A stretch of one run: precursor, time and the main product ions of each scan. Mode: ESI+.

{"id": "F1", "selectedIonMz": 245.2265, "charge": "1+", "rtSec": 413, "x": [81.070, 93.070, 95.086, 119.086, 121.101, 133.101, 147.117, 161.132, 175.148, 245.226], "y": [52, 46, 67, 43, 69, 73, 55, 77, 53, 100]}

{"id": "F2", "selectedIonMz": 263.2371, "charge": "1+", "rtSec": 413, "x": [67.055, 69.070, 81.070, 83.086, 93.070, 95.086, 109.101, 121.101, 123.117, 263.237], "y": [69, 22, 100, 21, 23, 89, 57, 21, 27, 22]}

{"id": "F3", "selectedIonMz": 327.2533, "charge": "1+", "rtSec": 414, "x": [57.071, 67.055, 109.102, 127.112], "y": [100, 8, 11, 18]}

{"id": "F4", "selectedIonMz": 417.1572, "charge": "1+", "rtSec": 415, "x": [81.071, 98.097, 109.101, 121.101, 182.154, 236.011, 336.168, 337.177, 400.130, 417.157], "y": [1, 20, 1, 1, 10, 4, 1, 1, 1, 100]}

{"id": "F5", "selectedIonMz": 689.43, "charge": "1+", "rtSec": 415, "x": [157.016, 169.016, 170.995, 174.990, 185.011, 189.006, 201.006, 203.021, 225.042, 279.089], "y": [24, 23, 23, 43, 27, 100, 19, 35, 67, 23]}

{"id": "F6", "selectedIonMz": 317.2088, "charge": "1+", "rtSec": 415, "x": [56.965, 57.070, 60.045, 69.070, 81.070, 95.086, 111.871, 123.914, 209.090, 317.209], "y": [29, 13, 25, 16, 16, 20, 12, 13, 12, 100]}

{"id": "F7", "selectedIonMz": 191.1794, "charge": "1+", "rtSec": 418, "x": [69.070, 83.086, 93.070, 95.086, 107.086, 109.101, 121.101, 135.117, 149.132, 191.179], "y": [22, 11, 20, 62, 36, 31, 69, 56, 14, 100]}

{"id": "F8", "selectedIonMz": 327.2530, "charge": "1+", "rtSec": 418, "x": [57.071, 67.055, 71.086, 75.027, 89.060, 93.037, 109.101, 127.112], "y": [100, 8, 4, 3, 2, 4, 13, 18]}

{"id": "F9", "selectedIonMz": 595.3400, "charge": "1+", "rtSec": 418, "x": [262.086, 280.097, 294.076, 449.234, 450.242, 451.252, 465.267, 467.283, 511.271, 531.298], "y": [26, 19, 44, 27, 20, 25, 65, 100, 17, 30]}

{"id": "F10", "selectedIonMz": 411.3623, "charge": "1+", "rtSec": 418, "x": [81.070, 95.086, 107.086, 109.101, 121.101, 149.132, 163.148, 177.164, 189.164, 203.179], "y": [44, 91, 62, 51, 58, 62, 100, 40, 51, 42]}

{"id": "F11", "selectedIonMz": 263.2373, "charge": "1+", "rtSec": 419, "x": [67.055, 69.071, 81.071, 83.086, 93.070, 95.086, 109.102, 121.102, 123.117, 263.237], "y": [69, 22, 100, 21, 24, 96, 54, 23, 26, 20]}

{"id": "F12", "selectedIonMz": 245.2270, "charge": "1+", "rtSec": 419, "x": [81.071, 93.071, 95.086, 121.102, 133.102, 147.117, 161.133, 163.148, 175.149, 245.227], "y": [57, 44, 68, 69, 77, 54, 86, 43, 53, 100]}

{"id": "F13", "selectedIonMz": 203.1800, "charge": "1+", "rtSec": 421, "x": [95.086, 105.070, 107.086, 109.102, 119.086, 121.102, 133.102, 147.117, 161.133, 203.180], "y": [43, 26, 22, 31, 44, 16, 61, 62, 29, 100]}

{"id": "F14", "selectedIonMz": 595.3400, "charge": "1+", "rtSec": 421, "x": [261.079, 262.086, 280.097, 294.076, 449.236, 450.241, 451.250, 465.268, 467.283, 468.287], "y": [18, 25, 23, 44, 76, 19, 25, 33, 100, 16]}

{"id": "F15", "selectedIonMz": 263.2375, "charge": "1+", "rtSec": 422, "x": [67.055, 69.071, 81.070, 83.086, 93.070, 95.086, 109.102, 121.102, 123.117, 263.237], "y": [64, 22, 100, 20, 23, 89, 55, 20, 26, 23]}

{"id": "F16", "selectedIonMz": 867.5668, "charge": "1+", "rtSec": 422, "x": [181.052, 185.011, 189.006, 195.068, 215.021, 229.001, 229.036, 231.017, 243.016, 257.032], "y": [34, 43, 44, 32, 48, 54, 42, 32, 100, 69]}

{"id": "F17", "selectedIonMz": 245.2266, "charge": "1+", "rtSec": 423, "x": [81.070, 93.070, 95.086, 121.101, 133.101, 147.117, 161.133, 163.148, 175.148, 245.226], "y": [58, 47, 71, 78, 79, 57, 87, 42, 49, 100]}

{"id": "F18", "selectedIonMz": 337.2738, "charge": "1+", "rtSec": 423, "x": [55.055, 57.034, 67.055, 69.071, 81.070, 83.086, 95.086, 97.102, 109.101, 123.117], "y": [27, 30, 69, 51, 97, 41, 100, 28, 54, 28]}

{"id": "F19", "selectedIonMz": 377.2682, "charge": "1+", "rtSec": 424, "x": [67.055, 79.055, 81.070, 89.060, 93.070, 95.086, 107.086, 109.102, 121.101, 135.117], "y": [74, 73, 92, 42, 100, 80, 71, 40, 77, 59]}

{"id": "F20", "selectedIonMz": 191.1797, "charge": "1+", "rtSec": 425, "x": [69.071, 83.086, 93.070, 95.086, 107.086, 109.101, 121.101, 135.117, 149.133, 191.179], "y": [26, 16, 22, 75, 40, 39, 83, 65, 19, 100]}

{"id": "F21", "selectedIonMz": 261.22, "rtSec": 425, "x": [67.055, 79.055, 81.070, 93.070, 95.086, 107.086, 121.101, 135.117, 149.132, 261.221], "y": [50, 56, 76, 100, 75, 82, 80, 68, 36, 48]}

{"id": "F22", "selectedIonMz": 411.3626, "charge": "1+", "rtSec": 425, "x": [81.070, 95.086, 107.086, 109.101, 121.101, 135.117, 149.132, 163.148, 175.148, 189.164], "y": [43, 100, 58, 52, 52, 36, 47, 83, 29, 44]}

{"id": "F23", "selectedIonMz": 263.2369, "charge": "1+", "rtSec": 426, "x": [67.055, 69.070, 81.070, 83.086, 93.070, 95.086, 109.101, 121.101, 123.117, 263.236], "y": [72, 24, 100, 21, 26, 100, 53, 22, 25, 23]}

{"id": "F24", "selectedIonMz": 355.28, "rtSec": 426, "x": [67.055, 69.071, 81.070, 83.086, 95.086, 107.086, 109.101, 121.101, 308.900, 355.282], "y": [27, 18, 41, 22, 41, 14, 31, 15, 19, 100]}

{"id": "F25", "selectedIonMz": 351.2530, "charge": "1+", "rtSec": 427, "x": [67.055, 81.070, 91.055, 93.070, 95.086, 107.086, 133.101, 135.117, 161.096, 179.107], "y": [20, 34, 17, 33, 25, 54, 63, 28, 54, 100]}

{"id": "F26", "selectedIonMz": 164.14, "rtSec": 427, "x": [72.938, 89.940, 90.948, 99.948, 107.086, 113.964, 131.974, 140.985, 154.990, 164.143], "y": [18, 2, 8, 2, 2, 76, 18, 2, 2, 100]}

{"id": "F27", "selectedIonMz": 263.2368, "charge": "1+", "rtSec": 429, "x": [67.055, 69.070, 81.070, 83.086, 93.070, 95.086, 107.086, 109.101, 121.101, 123.117], "y": [72, 25, 100, 24, 26, 98, 21, 51, 23, 22]}

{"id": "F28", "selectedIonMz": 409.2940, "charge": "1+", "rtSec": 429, "x": [55.055, 57.034, 67.055, 69.070, 81.070, 83.086, 93.070, 95.086, 109.101, 121.101], "y": [22, 37, 78, 40, 100, 26, 28, 91, 44, 22]}

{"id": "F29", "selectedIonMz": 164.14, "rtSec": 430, "x": [72.938, 90.948, 99.948, 107.086, 113.964, 115.943, 131.974, 133.953, 140.984, 164.143], "y": [21, 9, 2, 2, 79, 2, 21, 2, 3, 100]}

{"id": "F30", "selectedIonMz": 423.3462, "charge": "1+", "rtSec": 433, "x": [57.071, 67.055, 69.070, 81.070, 93.070, 95.086, 107.086, 109.101, 121.101, 123.117], "y": [58, 86, 18, 100, 16, 87, 17, 39, 16, 17]}

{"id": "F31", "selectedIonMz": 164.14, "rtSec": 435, "x": [72.938, 90.948, 99.948, 113.964, 115.943, 131.974, 133.954, 140.984, 164.143], "y": [20, 8, 2, 78, 2, 20, 2, 2, 100]}

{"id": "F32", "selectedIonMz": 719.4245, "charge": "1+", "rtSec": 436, "x": [63.924, 94.027, 163.048, 301.178, 344.219, 370.199, 371.202, 441.236, 442.239, 719.424], "y": [3, 1, 1, 1, 1, 8, 1, 19, 2, 100]}

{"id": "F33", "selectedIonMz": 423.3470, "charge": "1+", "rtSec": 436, "x": [55.055, 57.071, 67.055, 69.070, 81.070, 93.070, 95.086, 107.086, 109.101, 123.117], "y": [13, 70, 92, 18, 100, 14, 92, 12, 39, 17]}

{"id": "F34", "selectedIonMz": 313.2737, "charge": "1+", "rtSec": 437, "x": [57.034, 57.071, 67.055, 69.070, 71.086, 81.070, 83.086, 85.102, 95.086, 109.101], "y": [33, 100, 14, 17, 78, 23, 19, 46, 37, 17]}

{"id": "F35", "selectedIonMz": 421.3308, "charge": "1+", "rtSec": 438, "x": [55.055, 67.055, 81.070, 83.086, 93.070, 95.086, 107.086, 109.101, 121.102, 123.117], "y": [82, 32, 46, 100, 13, 38, 17, 24, 16, 12]}

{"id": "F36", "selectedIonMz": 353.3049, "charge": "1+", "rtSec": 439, "x": [57.071, 67.055, 69.070, 71.086, 81.070, 83.086, 95.086, 97.102, 121.101, 135.117], "y": [75, 61, 77, 53, 95, 69, 100, 52, 49, 47]}

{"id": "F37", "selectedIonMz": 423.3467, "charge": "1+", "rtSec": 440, "x": [57.071, 67.055, 69.070, 81.070, 83.086, 93.070, 95.086, 107.086, 109.101, 123.117], "y": [71, 80, 19, 100, 15, 17, 93, 18, 41, 17]}

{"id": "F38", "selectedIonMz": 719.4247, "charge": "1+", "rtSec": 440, "x": [163.047, 185.011, 189.005, 203.022, 239.058, 301.179, 370.199, 441.236, 442.243, 719.424], "y": [1, 1, 3, 1, 1, 1, 8, 19, 3, 100]}

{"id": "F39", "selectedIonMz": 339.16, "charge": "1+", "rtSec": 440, "x": [159.011, 171.011, 172.990, 176.985, 187.006, 189.006, 191.001, 201.022, 205.017, 227.037], "y": [22, 22, 36, 55, 46, 18, 100, 20, 23, 21]}

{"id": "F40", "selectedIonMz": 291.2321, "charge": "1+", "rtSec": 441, "x": [67.055, 69.071, 79.055, 81.070, 93.070, 95.086, 107.086, 121.101, 149.133, 163.148], "y": [31, 19, 29, 36, 100, 32, 46, 32, 20, 38]}

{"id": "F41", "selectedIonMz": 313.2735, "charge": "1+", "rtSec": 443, "x": [57.034, 57.071, 67.055, 69.070, 71.086, 81.070, 83.086, 85.102, 95.086, 109.101], "y": [30, 100, 14, 17, 73, 25, 21, 45, 35, 17]}

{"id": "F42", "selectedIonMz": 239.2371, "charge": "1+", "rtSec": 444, "x": [55.055, 57.071, 67.055, 69.071, 71.086, 81.070, 83.086, 85.102, 95.086, 109.102], "y": [14, 100, 32, 22, 61, 39, 24, 25, 58, 20]}

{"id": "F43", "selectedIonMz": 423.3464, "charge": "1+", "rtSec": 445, "x": [57.071, 67.055, 69.071, 81.070, 93.070, 95.086, 107.086, 109.102, 123.117, 135.117], "y": [66, 88, 17, 100, 16, 83, 16, 36, 15, 15]}

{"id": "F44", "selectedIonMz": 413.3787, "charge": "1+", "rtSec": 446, "x": [57.071, 69.071, 71.086, 81.070, 83.086, 95.086, 105.070, 109.102, 133.101, 159.117], "y": [63, 57, 50, 84, 58, 97, 46, 63, 46, 100]}

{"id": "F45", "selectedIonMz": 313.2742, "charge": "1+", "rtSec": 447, "x": [57.034, 57.071, 67.055, 69.070, 71.086, 81.070, 83.086, 85.102, 95.086, 109.101], "y": [28, 100, 14, 15, 73, 25, 22, 43, 34, 17]}

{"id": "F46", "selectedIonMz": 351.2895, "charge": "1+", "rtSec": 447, "x": [55.055, 67.055, 73.065, 81.070, 93.070, 95.086, 109.101, 121.101, 123.117, 135.117], "y": [20, 67, 76, 100, 20, 96, 60, 21, 41, 20]}

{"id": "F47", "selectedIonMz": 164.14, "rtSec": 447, "x": [72.938, 90.948, 99.948, 107.086, 113.964, 115.943, 131.974, 133.954, 140.984, 164.143], "y": [16, 7, 2, 1, 65, 1, 16, 2, 3, 100]}

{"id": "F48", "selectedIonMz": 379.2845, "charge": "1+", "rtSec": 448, "x": [55.055, 67.055, 69.070, 81.070, 83.086, 93.070, 95.086, 107.086, 109.101, 123.117], "y": [17, 78, 27, 100, 20, 25, 93, 18, 45, 22]}

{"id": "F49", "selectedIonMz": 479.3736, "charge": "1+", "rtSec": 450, "x": [57.071, 67.055, 81.070, 93.070, 95.086, 107.086, 109.101, 121.101, 127.112, 201.149], "y": [100, 36, 45, 34, 37, 27, 38, 29, 43, 64]}

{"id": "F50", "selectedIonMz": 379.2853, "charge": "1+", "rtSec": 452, "x": [55.055, 67.055, 69.071, 81.071, 83.086, 93.070, 95.086, 109.102, 121.102, 123.117], "y": [18, 78, 21, 100, 17, 25, 87, 44, 19, 23]}

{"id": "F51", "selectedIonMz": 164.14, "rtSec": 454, "x": [72.938, 90.948, 99.948, 113.964, 115.943, 131.974, 133.954, 140.984, 164.143], "y": [18, 7, 2, 67, 1, 17, 2, 2, 100]}

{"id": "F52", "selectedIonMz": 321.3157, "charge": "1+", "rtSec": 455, "x": [55.055, 57.071, 67.055, 69.071, 81.070, 83.086, 95.086, 97.102, 109.102, 135.117], "y": [41, 44, 38, 100, 66, 80, 76, 69, 48, 32]}

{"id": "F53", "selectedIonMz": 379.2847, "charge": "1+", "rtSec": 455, "x": [67.055, 69.071, 79.055, 81.070, 83.086, 93.070, 95.086, 107.086, 109.101, 121.101], "y": [76, 42, 29, 100, 35, 38, 90, 27, 45, 43]}

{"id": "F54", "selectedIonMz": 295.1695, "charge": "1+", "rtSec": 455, "x": [183.117, 197.096, 197.133, 207.117, 209.096, 211.112, 225.127, 267.174, 277.159, 295.169], "y": [53, 51, 65, 67, 54, 73, 83, 56, 48, 100]}

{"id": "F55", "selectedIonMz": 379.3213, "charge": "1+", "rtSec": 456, "x": [67.055, 69.071, 81.070, 83.086, 93.070, 95.086, 97.102, 109.101, 121.101, 135.117], "y": [70, 66, 100, 59, 65, 98, 47, 50, 75, 43]}

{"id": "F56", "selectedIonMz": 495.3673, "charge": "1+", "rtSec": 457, "x": [57.071, 67.055, 71.086, 81.070, 89.060, 93.070, 95.086, 109.101, 179.143, 495.363], "y": [62, 30, 44, 36, 64, 38, 40, 33, 36, 100]}

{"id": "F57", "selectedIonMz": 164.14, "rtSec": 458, "x": [72.938, 90.948, 99.948, 113.964, 115.943, 131.974, 133.954, 135.104, 140.984, 164.143], "y": [14, 5, 2, 58, 1, 14, 1, 1, 2, 100]}

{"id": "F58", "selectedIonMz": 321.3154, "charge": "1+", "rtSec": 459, "x": [55.055, 57.071, 67.055, 69.070, 81.070, 83.086, 95.086, 97.102, 109.101, 121.101], "y": [38, 42, 38, 100, 73, 81, 72, 63, 47, 34]}

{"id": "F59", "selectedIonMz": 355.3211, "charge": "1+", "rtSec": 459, "x": [57.071, 67.055, 69.070, 71.086, 81.070, 83.086, 95.086, 97.102, 109.102, 308.901], "y": [100, 26, 50, 43, 65, 49, 90, 29, 57, 37]}

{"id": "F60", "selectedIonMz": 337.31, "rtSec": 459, "x": [55.055, 57.071, 67.055, 69.070, 81.070, 83.086, 95.086, 97.102, 109.101, 123.117], "y": [37, 29, 45, 70, 84, 60, 100, 47, 63, 22]}

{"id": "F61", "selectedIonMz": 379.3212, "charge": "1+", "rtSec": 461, "x": [55.055, 67.055, 81.070, 83.086, 95.086, 99.081, 109.101, 121.101, 123.117, 135.117], "y": [97, 40, 59, 100, 57, 53, 42, 20, 29, 19]}

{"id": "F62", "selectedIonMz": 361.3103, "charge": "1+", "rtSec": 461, "x": [55.055, 67.055, 81.070, 83.086, 93.070, 95.086, 109.101, 121.101, 123.117, 135.117], "y": [100, 28, 40, 51, 10, 39, 25, 12, 14, 12]}

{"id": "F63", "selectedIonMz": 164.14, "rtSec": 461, "x": [72.938, 90.948, 113.964, 115.943, 131.974, 133.954, 135.104, 164.143], "y": [13, 6, 55, 1, 13, 1, 1, 100]}

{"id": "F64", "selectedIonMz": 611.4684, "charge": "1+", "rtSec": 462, "x": [67.055, 69.070, 81.070, 93.070, 95.086, 107.086, 109.101, 119.086, 145.101, 159.117], "y": [83, 65, 100, 75, 100, 60, 73, 62, 55, 56]}

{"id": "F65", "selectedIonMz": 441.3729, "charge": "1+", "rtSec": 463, "x": [95.086, 109.101, 121.101, 135.117, 175.148, 177.164, 191.179, 219.174, 220.177, 233.190], "y": [14, 10, 11, 10, 11, 39, 12, 100, 13, 9]}

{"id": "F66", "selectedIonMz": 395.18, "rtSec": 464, "x": [98.097, 116.972, 158.995, 170.995, 173.011, 174.990, 177.006, 185.011, 189.006, 311.117], "y": [100, 29, 40, 23, 53, 48, 22, 22, 47, 54]}

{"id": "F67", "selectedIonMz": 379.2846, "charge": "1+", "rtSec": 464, "x": [93.070, 95.086, 107.086, 109.101, 121.065, 133.101, 135.117, 161.096, 179.107, 180.110], "y": [19, 5, 37, 5, 12, 48, 20, 51, 100, 6]}

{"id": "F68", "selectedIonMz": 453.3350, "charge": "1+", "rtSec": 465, "x": [69.070, 81.070, 95.086, 107.086, 109.101, 119.086, 121.101, 133.101, 135.117, 203.179], "y": [44, 61, 100, 53, 77, 57, 53, 59, 40, 99]}

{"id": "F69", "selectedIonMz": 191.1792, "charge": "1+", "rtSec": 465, "x": [69.070, 83.086, 93.070, 95.086, 107.086, 109.101, 121.101, 135.117, 149.132, 191.179], "y": [22, 12, 17, 63, 34, 31, 67, 57, 14, 100]}

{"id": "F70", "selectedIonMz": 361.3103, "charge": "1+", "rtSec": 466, "x": [55.055, 67.055, 81.070, 83.086, 93.070, 95.086, 107.086, 121.101, 135.117, 149.132], "y": [69, 40, 80, 52, 81, 72, 71, 84, 100, 63]}

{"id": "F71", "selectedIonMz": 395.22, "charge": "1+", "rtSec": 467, "x": [98.097, 116.972, 158.995, 173.011, 174.990, 177.005, 182.154, 185.011, 189.005, 311.117], "y": [100, 18, 25, 34, 33, 14, 19, 14, 32, 54]}

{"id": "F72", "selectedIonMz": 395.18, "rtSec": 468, "x": [57.071, 81.070, 98.097, 158.995, 173.011, 174.990, 177.006, 182.154, 189.006, 311.117], "y": [4, 4, 100, 4, 6, 7, 4, 16, 8, 51]}

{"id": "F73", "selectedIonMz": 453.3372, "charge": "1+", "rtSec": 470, "x": [63.990, 81.071, 95.086, 107.086, 109.102, 119.086, 121.102, 133.102, 135.117, 203.180], "y": [39, 40, 100, 64, 81, 53, 87, 47, 38, 58]}

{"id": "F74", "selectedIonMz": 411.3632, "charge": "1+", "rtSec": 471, "x": [69.071, 81.071, 95.086, 107.086, 109.102, 121.102, 123.117, 135.117, 137.133, 191.107], "y": [35, 66, 100, 25, 50, 23, 34, 24, 74, 24]}

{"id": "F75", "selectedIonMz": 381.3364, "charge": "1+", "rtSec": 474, "x": [57.071, 67.055, 69.071, 71.086, 81.070, 83.086, 95.086, 97.102, 109.101, 121.101], "y": [65, 54, 73, 45, 91, 65, 100, 44, 48, 44]}

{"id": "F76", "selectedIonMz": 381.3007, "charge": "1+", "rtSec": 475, "x": [55.055, 57.071, 67.055, 69.071, 81.070, 83.086, 95.086, 97.102, 109.101, 121.101], "y": [42, 38, 57, 91, 83, 75, 100, 49, 48, 48]}

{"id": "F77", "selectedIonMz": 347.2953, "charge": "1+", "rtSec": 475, "x": [67.055, 69.071, 81.070, 83.086, 93.070, 95.086, 107.086, 109.102, 121.102, 135.117], "y": [41, 61, 91, 34, 77, 78, 100, 48, 75, 59]}

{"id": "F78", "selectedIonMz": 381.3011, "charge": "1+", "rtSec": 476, "x": [55.055, 67.055, 69.071, 81.071, 83.086, 95.086, 97.102, 109.102, 121.102, 135.117], "y": [46, 69, 100, 80, 78, 85, 51, 46, 47, 40]}

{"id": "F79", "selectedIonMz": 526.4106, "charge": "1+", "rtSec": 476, "x": [67.055, 69.071, 81.071, 83.086, 89.060, 95.086, 109.102, 173.117, 229.144, 337.274], "y": [72, 17, 42, 19, 41, 41, 100, 18, 33, 23]}

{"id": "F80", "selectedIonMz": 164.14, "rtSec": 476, "x": [63.964, 72.938, 90.948, 99.949, 113.964, 115.943, 122.072, 131.975, 135.104, 164.144], "y": [2, 15, 5, 2, 55, 1, 2, 13, 2, 100]}

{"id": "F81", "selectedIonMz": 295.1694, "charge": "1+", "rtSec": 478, "x": [183.117, 185.132, 188.120, 197.132, 207.117, 211.111, 225.127, 267.174, 277.159, 295.170], "y": [57, 52, 94, 54, 64, 63, 74, 72, 80, 100]}

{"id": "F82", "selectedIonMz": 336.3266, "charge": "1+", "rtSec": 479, "x": [55.055, 67.055, 69.071, 81.070, 83.086, 95.086, 97.102, 109.102, 121.101, 123.117], "y": [37, 50, 82, 89, 67, 100, 59, 56, 31, 32]}

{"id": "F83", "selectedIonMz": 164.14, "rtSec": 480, "x": [72.938, 81.045, 90.948, 99.948, 113.964, 115.943, 122.071, 131.974, 135.104, 164.143], "y": [13, 1, 5, 1, 51, 1, 2, 12, 1, 100]}

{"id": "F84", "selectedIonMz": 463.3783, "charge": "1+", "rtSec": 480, "x": [57.071, 69.071, 71.086, 83.086, 95.086, 97.102, 137.060, 139.075, 177.091, 445.369], "y": [52, 52, 40, 41, 28, 29, 28, 54, 100, 34]}

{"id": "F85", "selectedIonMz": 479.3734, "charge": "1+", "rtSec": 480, "x": [55.055, 67.055, 69.071, 79.055, 81.070, 83.086, 93.070, 95.086, 107.086, 109.102], "y": [26, 81, 37, 21, 100, 30, 28, 87, 22, 36]}

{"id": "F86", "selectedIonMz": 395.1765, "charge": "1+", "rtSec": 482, "x": [57.071, 69.071, 81.071, 83.086, 95.086, 98.097, 182.155, 311.118, 312.121, 395.173], "y": [5, 5, 5, 3, 4, 100, 17, 51, 4, 3]}

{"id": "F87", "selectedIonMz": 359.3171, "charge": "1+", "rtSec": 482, "x": [57.071, 67.055, 69.071, 71.086, 81.071, 83.086, 85.102, 95.086, 97.102, 109.102], "y": [100, 21, 18, 87, 38, 24, 54, 53, 22, 28]}

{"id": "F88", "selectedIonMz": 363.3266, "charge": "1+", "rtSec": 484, "x": [55.055, 67.055, 69.071, 81.070, 83.086, 93.070, 95.086, 97.102, 109.101, 123.117], "y": [100, 40, 22, 71, 64, 14, 70, 13, 37, 19]}

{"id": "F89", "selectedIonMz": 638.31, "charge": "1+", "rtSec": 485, "x": [283.263, 311.295, 473.234, 474.238, 485.235, 503.244, 559.271, 560.274, 587.266, 588.269], "y": [20, 18, 22, 12, 10, 8, 100, 62, 19, 13]}

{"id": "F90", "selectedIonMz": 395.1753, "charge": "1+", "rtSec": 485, "x": [57.071, 69.070, 81.070, 95.086, 98.097, 99.100, 182.154, 311.117, 312.120, 395.173], "y": [4, 3, 4, 3, 100, 3, 16, 54, 4, 3]}

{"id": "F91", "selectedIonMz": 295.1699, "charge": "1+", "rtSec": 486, "x": [67.055, 69.071, 81.071, 83.086, 93.070, 95.086, 207.117, 225.127, 277.159, 295.170], "y": [76, 75, 88, 70, 79, 83, 74, 83, 78, 100]}

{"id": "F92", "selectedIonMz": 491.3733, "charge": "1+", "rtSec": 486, "x": [55.055, 67.055, 69.071, 81.070, 83.086, 93.070, 95.086, 107.086, 109.102, 121.101], "y": [13, 100, 18, 54, 20, 18, 45, 13, 91, 16]}

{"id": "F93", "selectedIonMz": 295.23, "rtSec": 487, "x": [67.055, 69.071, 71.086, 81.070, 83.086, 93.070, 95.086, 107.086, 225.127, 277.159], "y": [91, 72, 70, 100, 79, 90, 86, 77, 82, 76]}

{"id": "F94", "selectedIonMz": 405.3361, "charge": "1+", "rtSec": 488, "x": [67.055, 81.070, 93.070, 95.086, 97.102, 107.086, 109.102, 121.101, 123.117, 126.037], "y": [75, 100, 28, 81, 32, 35, 64, 34, 28, 74]}

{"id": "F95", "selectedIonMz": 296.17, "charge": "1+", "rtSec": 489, "x": [169.101, 183.117, 197.096, 197.133, 207.117, 209.096, 210.103, 211.112, 225.127, 267.174], "y": [55, 64, 56, 72, 81, 57, 61, 79, 100, 64]}

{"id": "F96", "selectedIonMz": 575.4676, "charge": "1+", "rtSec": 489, "x": [67.055, 69.071, 81.070, 83.086, 93.070, 95.086, 97.102, 107.086, 109.101, 133.101], "y": [77, 39, 100, 40, 49, 82, 50, 36, 56, 39]}

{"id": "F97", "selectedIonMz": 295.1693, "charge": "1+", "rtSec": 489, "x": [183.117, 193.102, 197.097, 197.133, 207.117, 210.104, 211.112, 225.127, 267.174, 295.170], "y": [49, 45, 56, 59, 69, 45, 71, 79, 65, 100]}

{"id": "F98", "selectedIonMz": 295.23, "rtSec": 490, "x": [183.117, 197.096, 197.132, 207.117, 209.096, 211.112, 225.127, 239.179, 267.174, 277.159], "y": [68, 62, 87, 97, 62, 97, 100, 66, 93, 66]}

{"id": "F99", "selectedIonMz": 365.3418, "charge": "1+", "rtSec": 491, "x": [55.055, 57.071, 67.055, 69.070, 81.070, 83.086, 95.086, 97.101, 109.101, 123.117], "y": [33, 29, 39, 69, 77, 61, 100, 48, 57, 22]}

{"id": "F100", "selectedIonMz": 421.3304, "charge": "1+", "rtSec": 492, "x": [55.055, 67.055, 81.070, 83.086, 95.086, 107.086, 109.102, 121.101, 123.117, 135.117], "y": [97, 30, 53, 100, 53, 15, 34, 14, 21, 14]}

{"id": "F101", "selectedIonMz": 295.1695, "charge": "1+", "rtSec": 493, "x": [67.055, 69.071, 81.070, 83.086, 93.071, 95.086, 207.117, 225.128, 277.159, 295.171], "y": [69, 75, 68, 75, 68, 73, 62, 66, 68, 100]}

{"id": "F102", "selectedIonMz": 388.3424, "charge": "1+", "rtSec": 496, "x": [55.055, 57.071, 69.070, 81.070, 83.086, 89.060, 91.055, 109.101, 127.112, 145.122], "y": [68, 26, 3, 4, 100, 10, 3, 3, 20, 42]}

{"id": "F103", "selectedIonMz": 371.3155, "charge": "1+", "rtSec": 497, "x": [55.055, 57.071, 71.086, 83.086, 89.060, 101.060, 111.044, 129.055, 145.122, 195.065], "y": [100, 55, 17, 85, 19, 52, 43, 49, 37, 29]}

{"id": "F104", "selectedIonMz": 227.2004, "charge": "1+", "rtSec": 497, "x": [55.055, 56.058, 57.071, 67.055, 83.086, 84.089, 89.060, 103.076, 109.101, 145.122], "y": [100, 2, 17, 3, 56, 2, 9, 3, 3, 12]}

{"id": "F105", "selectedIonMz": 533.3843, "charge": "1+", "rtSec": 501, "x": [64.000, 67.055, 69.071, 81.070, 83.086, 93.070, 95.086, 145.028, 177.055, 533.389], "y": [14, 9, 7, 12, 6, 8, 12, 36, 100, 6]}

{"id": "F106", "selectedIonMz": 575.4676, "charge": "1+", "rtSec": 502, "x": [67.055, 69.070, 81.070, 83.086, 93.070, 95.086, 107.086, 109.101, 119.086, 121.101], "y": [78, 42, 100, 35, 58, 90, 39, 42, 33, 42]}

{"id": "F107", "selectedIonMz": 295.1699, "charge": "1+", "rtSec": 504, "x": [183.117, 185.133, 188.120, 197.133, 207.117, 211.112, 225.127, 267.174, 277.159, 295.169], "y": [49, 46, 74, 53, 56, 60, 73, 71, 79, 100]}

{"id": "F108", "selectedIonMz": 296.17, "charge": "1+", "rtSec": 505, "x": [183.117, 185.133, 188.120, 197.096, 197.133, 207.117, 211.112, 225.127, 267.175, 277.159], "y": [64, 68, 100, 64, 71, 82, 83, 98, 87, 72]}

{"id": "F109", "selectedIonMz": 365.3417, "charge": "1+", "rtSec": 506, "x": [55.055, 57.071, 69.071, 71.086, 81.070, 83.086, 95.086, 97.102, 109.101, 135.117], "y": [100, 16, 18, 11, 16, 63, 13, 16, 9, 12]}

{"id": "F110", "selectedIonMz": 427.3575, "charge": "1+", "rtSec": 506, "x": [69.071, 71.086, 81.070, 95.086, 109.101, 123.117, 145.101, 147.117, 159.117, 381.352], "y": [60, 46, 61, 100, 57, 46, 60, 79, 57, 69]}

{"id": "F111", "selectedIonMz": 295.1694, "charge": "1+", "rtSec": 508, "x": [63.984, 67.055, 69.071, 81.070, 93.070, 95.086, 188.120, 225.128, 277.159, 295.170], "y": [74, 93, 66, 100, 87, 81, 66, 69, 77, 81]}

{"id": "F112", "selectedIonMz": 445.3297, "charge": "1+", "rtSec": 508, "x": [57.071, 67.055, 69.070, 81.070, 95.086, 107.086, 109.101, 121.101, 165.091, 445.333], "y": [10, 10, 21, 24, 26, 16, 23, 15, 19, 100]}

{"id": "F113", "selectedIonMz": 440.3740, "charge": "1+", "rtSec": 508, "x": [55.055, 63.983, 67.055, 69.070, 81.070, 83.086, 95.086, 97.102, 109.101, 123.117], "y": [85, 11, 14, 16, 30, 100, 28, 13, 20, 12]}

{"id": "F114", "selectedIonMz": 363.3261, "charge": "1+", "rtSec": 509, "x": [55.055, 67.055, 69.070, 81.070, 83.086, 95.086, 97.102, 109.101, 121.101, 123.117], "y": [100, 25, 21, 48, 70, 50, 17, 32, 11, 17]}

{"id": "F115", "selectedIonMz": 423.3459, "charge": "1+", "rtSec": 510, "x": [55.055, 67.055, 69.071, 81.070, 83.086, 95.086, 107.086, 109.101, 121.101, 135.117], "y": [57, 19, 24, 40, 100, 40, 19, 39, 21, 17]}

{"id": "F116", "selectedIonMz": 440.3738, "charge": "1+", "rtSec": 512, "x": [55.055, 67.055, 69.071, 81.070, 83.086, 95.086, 97.101, 107.086, 109.101, 121.102], "y": [54, 6, 8, 13, 100, 15, 6, 5, 11, 7]}

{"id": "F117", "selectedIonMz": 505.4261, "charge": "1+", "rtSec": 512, "x": [55.055, 57.071, 67.055, 81.070, 83.086, 93.070, 95.086, 109.101, 261.221, 311.294], "y": [100, 33, 38, 54, 93, 24, 51, 34, 23, 78]}

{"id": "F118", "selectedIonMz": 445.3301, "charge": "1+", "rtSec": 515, "x": [57.071, 69.070, 81.070, 83.086, 95.086, 107.086, 139.075, 165.091, 203.107, 445.336], "y": [76, 79, 33, 100, 28, 56, 31, 90, 35, 95]}

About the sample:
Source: Euphorbiaceae
Acquired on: Q-Exactive Plus
Preparation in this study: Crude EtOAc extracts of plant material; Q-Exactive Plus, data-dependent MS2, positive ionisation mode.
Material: plant crude extract
Method: Q-Exactive Plus, ddMS2, positive mode
Setting: New Caledonia
Extract: ethyl acetate
Data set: New Caledonian Euphorbiaceae part1
MassIVE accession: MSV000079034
